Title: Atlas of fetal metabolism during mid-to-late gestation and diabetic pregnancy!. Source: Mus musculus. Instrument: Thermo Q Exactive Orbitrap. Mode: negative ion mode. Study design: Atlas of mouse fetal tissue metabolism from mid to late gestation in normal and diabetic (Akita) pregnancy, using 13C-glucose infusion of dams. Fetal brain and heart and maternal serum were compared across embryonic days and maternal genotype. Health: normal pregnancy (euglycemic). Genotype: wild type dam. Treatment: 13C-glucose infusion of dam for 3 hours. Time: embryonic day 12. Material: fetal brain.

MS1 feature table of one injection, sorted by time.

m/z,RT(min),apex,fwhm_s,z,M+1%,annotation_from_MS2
165.039,10.16,3.0e5,26,1,6,
535.081,10.27,4.5e5,20,2,46,
204.997,10.27,3.0e5,30,1,7,
210.970,10.27,2.9e5,20,-,-,
353.002,10.27,2.6e5,17,1,11,
88.986,10.33,4.4e6,13,1,2,
96.958,10.33,1.2e6,10,-,-,
166.973,10.39,4.5e5,17,1,12,
261.071,10.39,2.3e5,17,1,16,
264.941,10.44,4.4e5,17,-,-,
216.908,10.44,3.6e5,17,-,-,
138.969,10.44,3.0e5,17,-,-,
118.940,10.44,2.5e5,17,-,-,
194.926,10.50,6.0e6,14,-,-,
196.921,10.50,5.3e5,14,-,-,
174.935,10.50,3.3e5,17,-,-,
98.954,10.50,3.0e5,17,-,-,
288.985,10.61,5.7e5,17,1,22,
486.971,10.61,2.4e5,24,-,-,
482.958,10.67,5.1e6,24,1,21,
504.927,10.67,1.6e6,24,1,33,
251.960,10.67,1.1e6,24,2,30,
442.014,10.67,4.9e5,24,1,19,
485.968,10.67,4.5e5,24,-,-,
402.992,10.67,3.6e5,20,1,21,
487.975,10.67,3.1e5,20,1,27,
191.018,10.73,2.9e7,30,-,-,
192.021,10.73,7.3e6,30,-,-,
193.024,10.73,6.8e6,30,-,-,
173.007,10.73,2.5e6,20,-,-,
194.028,10.73,1.9e6,30,-,-,
111.007,10.73,9.1e5,27,-,-,
129.017,10.73,8.4e5,20,-,-,
174.011,10.73,6.6e5,20,-,-,
195.031,10.73,6.4e5,30,1,18,
175.014,10.73,6.2e5,20,-,-,
294.991,10.73,3.9e5,27,1,25,
130.021,10.73,2.8e5,20,-,-,
112.010,10.73,2.6e5,27,-,-,
212.987,10.78,2.5e5,20,1,22,
481.974,10.95,1.2e6,20,1,13,
338.986,10.95,6.3e5,31,1,27,Glucose-1;6-diphosphate; C6H14O12P2 [M-H]-
251.468,10.95,5.2e5,24,2,22,
503.942,11.00,2.9e5,24,1,33,
304.077,11.06,7.8e5,17,1,11,
166.052,11.18,1.0e6,58,-,-,
240.869,11.41,2.5e5,25,-,-,
579.023,11.59,5.7e5,21,1,29,
129.017,11.59,4.7e5,21,1,5,
173.007,11.59,2.6e5,18,-,-,
521.980,11.70,5.0e5,28,1,20,
543.948,11.70,3.2e5,28,1,34,
116.927,12.05,2.6e6,45,-,-,
195.904,12.05,2.9e5,48,1,7,
117.927,12.05,2.7e5,45,1,7,
272.882,12.05,2.4e5,45,-,-,
194.904,12.11,1.9e6,48,-,-,
166.052,12.29,1.1e6,83,-,-,
172.956,12.29,4.3e5,38,-,-,
169.096,12.34,3.0e5,24,1,8,
319.061,12.34,2.5e5,14,-,-,
145.096,12.40,3.8e6,17,1,6,
191.018,12.51,2.0e6,26,1,23,
320.060,12.56,3.2e7,19,1,13,C11H14NO10-
302.050,12.56,6.7e6,19,1,13,C11H12NO9-
159.526,12.56,1.8e6,19,2,12,
342.042,12.56,1.2e6,23,1,13,
240.050,12.56,6.5e5,19,1,12,
641.128,12.56,6.2e5,13,1,28,C22H29N2O20-
663.111,12.56,5.1e5,19,1,28,
419.985,12.56,4.1e5,16,1,21,
216.049,12.56,3.6e5,19,1,10,
101.059,12.89,3.2e5,107,-,-,
173.103,13.00,4.9e6,27,1,7,
172.956,13.00,6.8e5,47,-,-,
195.084,13.00,6.0e5,30,1,7,
131.081,13.00,3.3e5,27,1,7,
94.979,13.50,1.1e6,59,-,-,
187.118,13.56,6.1e5,28,1,7,
172.956,13.62,5.2e5,157,-,-,
238.890,13.91,8.4e5,28,-,-,
94.979,14.14,1.1e6,46,-,-,
318.856,14.32,5.4e5,25,-,-,
94.979,14.79,1.1e6,28,-,-,
101.059,14.91,3.1e5,87,-,-,
94.991,15.09,3.3e5,105,-,-,
166.052,15.50,1.1e6,180,-,-,
94.979,15.50,1.1e6,28,-,-,
94.979,15.67,1.1e6,17,-,-,
166.052,15.95,1.1e6,128,-,-,
94.979,16.24,1.0e6,28,-,-,
101.059,16.41,3.1e5,59,-,-,
94.979,17.11,9.7e5,17,-,-,
101.059,17.11,3.0e5,14,-,-,
94.991,17.46,5.1e5,142,-,-,
94.979,17.51,9.6e5,21,-,-,
94.991,17.75,5.0e5,58,-,-,
100.984,17.92,2.5e6,17,-,-,
100.984,18.20,1.8e7,20,-,-,
347.884,18.20,8.8e5,34,1,6,
824.720,18.26,5.5e5,31,1,13,
101.059,18.26,3.4e5,113,-,-,
930.684,18.26,3.2e5,31,1,14,
685.769,18.26,2.7e5,24,1,15,
144.974,18.31,2.9e6,20,1,2,
400.865,18.31,2.6e6,34,1,5,
367.880,18.31,9.0e5,34,-,-,
612.792,18.31,7.8e5,31,1,8,
440.858,18.31,6.9e5,34,1,6,
506.829,18.31,5.0e5,34,1,6,
718.756,18.31,4.4e5,27,1,9,
559.811,18.31,3.2e5,27,1,9,
665.774,18.31,3.0e5,31,1,12,
579.806,18.31,2.6e5,31,-,-,
122.966,18.37,1.7e7,27,1,1,
188.937,18.37,1.2e7,24,1,2,
228.930,18.37,8.7e6,20,1,2,
166.955,18.37,6.9e6,27,1,2,
184.966,18.37,5.9e6,27,1,2,
140.976,18.37,5.2e6,27,1,1,
162.958,18.37,5.0e6,24,1,1,
206.948,18.37,4.0e6,24,1,2,
294.902,18.37,3.5e6,24,1,4,
334.894,18.37,2.6e6,27,1,3,
312.912,18.37,1.1e6,24,1,3,
171.958,18.37,1.0e6,24,1,2,
272.920,18.37,8.2e5,20,1,4,
96.986,18.37,4.1e5,27,-,-,
145.982,18.37,4.0e5,27,-,-,
277.923,18.37,2.7e5,20,-,-,
100.000,18.37,2.5e5,31,-,-,
100.984,18.43,1.8e7,27,1,1,
80.010,18.43,5.5e5,31,-,-,
138.939,18.43,4.4e5,10,-,-,
72.968,18.54,4.7e5,10,-,-,
408.852,18.54,3.0e5,14,-,-,
375.866,18.54,2.3e5,14,-,-,
244.904,18.60,1.4e6,21,-,-,
310.876,18.60,7.7e5,17,-,-,
416.839,18.60,6.7e5,17,-,-,
350.868,18.60,4.9e5,17,-,-,
288.894,18.60,2.4e5,21,-,-,
204.911,18.66,3.8e6,27,1,2,
118.956,18.66,4.9e5,10,-,-,
432.813,18.66,3.7e5,14,-,-,
366.842,18.66,2.8e5,14,-,-,
72.968,18.71,4.5e6,14,-,-,
326.849,18.71,4.9e5,20,-,-,
448.787,18.71,2.7e5,14,-,-,
382.816,18.71,2.6e5,20,-,-,
200.940,18.77,1.4e6,38,1,3,
260.878,18.77,1.1e6,31,1,3,
156.950,18.77,8.8e5,38,-,-,
304.868,18.77,3.3e5,28,-,-,
182.929,18.83,3.5e6,38,1,2,
398.789,18.83,2.3e5,27,-,-,
220.885,18.88,6.3e6,31,1,2,
138.940,18.88,6.2e6,38,1,1,
342.823,18.88,6.0e5,27,1,4,
282.886,18.88,3.9e5,27,-,-,
116.958,18.94,2.7e7,35,1,1,
160.947,18.94,1.0e7,35,1,2,
198.903,18.94,8.7e6,28,1,2,
236.859,18.94,7.6e6,24,1,2,
154.914,18.94,6.2e6,24,1,1,
139.974,18.94,2.5e6,35,-,-,
95.984,18.94,2.3e6,35,-,-,
336.815,18.94,1.6e6,24,1,4,
276.852,18.94,1.6e6,27,1,2,
216.914,18.94,1.5e6,31,1,2,
320.841,18.94,1.1e6,27,1,3,
298.860,18.94,1.1e6,24,1,4,
260.904,18.94,9.9e5,28,1,4,
292.826,18.94,8.5e5,24,-,-,
358.797,18.94,7.6e5,27,1,4,
254.870,18.94,5.7e5,24,-,-,
436.771,18.94,5.1e5,28,1,6,
420.797,18.94,4.0e5,24,1,5,
398.815,18.94,2.9e5,24,-,-,
458.753,18.94,2.3e5,28,-,-,
72.968,19.00,6.9e6,21,-,-,
74.966,19.00,5.4e5,35,-,-,
172.924,19.00,5.1e5,28,-,-,
374.771,19.00,3.9e5,28,-,-,
116.972,19.00,2.6e5,31,-,-,
72.968,19.23,4.5e6,28,-,-,
204.911,20.03,2.7e5,42,-,-,
94.991,21.09,6.3e5,205,-,-,
166.052,21.66,1.2e6,115,-,-,
166.052,22.64,1.5e6,45,-,-,
172.956,22.76,4.0e5,13,-,-,
283.263,22.87,9.6e5,26,1,20,
311.167,22.87,2.5e5,23,1,20,
116.927,22.92,3.0e5,23,-,-,
194.904,22.92,2.4e5,20,-,-,
172.956,22.98,6.5e5,23,-,-,
170.995,22.98,2.4e5,51,1,4,
135.943,23.92,9.5e5,132,1,3,
166.052,24.10,2.5e6,88,-,-,
75.007,24.40,4.5e5,44,-,-,
75.007,25.65,4.0e5,57,-,-,
75.007,26.48,4.0e5,35,-,-,
